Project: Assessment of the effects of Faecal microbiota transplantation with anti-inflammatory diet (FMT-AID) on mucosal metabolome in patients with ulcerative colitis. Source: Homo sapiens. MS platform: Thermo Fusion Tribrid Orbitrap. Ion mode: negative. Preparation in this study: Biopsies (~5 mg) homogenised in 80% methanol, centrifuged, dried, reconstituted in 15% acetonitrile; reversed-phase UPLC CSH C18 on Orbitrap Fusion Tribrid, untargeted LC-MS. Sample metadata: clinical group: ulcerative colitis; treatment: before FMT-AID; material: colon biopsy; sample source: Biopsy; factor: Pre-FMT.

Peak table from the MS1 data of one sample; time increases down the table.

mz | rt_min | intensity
391.289 | 10.32 | 2.2e4
357.280 | 10.32 | 2.2e4
356.979 | 10.32 | 1.7e4
450.271 | 10.32 | 1.6e4
733.551 | 10.32 | 1.6e4
325.196 | 10.32 | 1.5e4
790.598 | 10.32 | 1.3e4
800.545 | 10.32 | 1.3e4
126.031 | 10.32 | 1.2e4
379.269 | 10.32 | 1.1e4
571.289 | 10.35 | 5.7e4
410.270 | 10.35 | 3.8e4
173.926 | 10.35 | 3.6e4
610.542 | 10.35 | 2.4e4
129.936 | 10.35 | 2.3e4
175.078 | 10.35 | 1.8e4
187.942 | 10.35 | 1.6e4
91.006 | 10.35 | 1.4e4
297.208 | 10.35 | 1.1e4
88.040 | 10.35 | 1.1e4
142.929 | 10.35 | 8.7e3
830.593 | 10.38 | 6.6e4
291.160 | 10.38 | 5.6e4
409.236 | 10.38 | 2.3e4
743.543 | 10.38 | 1.4e4
304.914 | 10.38 | 1.2e4
838.598 | 10.38 | 1.1e4
101.941 | 10.38 | 9.8e3
287.150 | 10.38 | 9.7e3
459.215 | 10.38 | 9.4e3
159.947 | 10.38 | 8.6e3
408.312 | 10.41 | 5.3e4
353.216 | 10.41 | 2.9e4
339.215 | 10.41 | 2.8e4
277.181 | 10.41 | 1.7e4
100.926 | 10.41 | 1.3e4
232.932 | 10.41 | 1.2e4
533.289 | 10.41 | 1.2e4
536.299 | 10.41 | 1.0e4
717.527 | 10.41 | 1.0e4
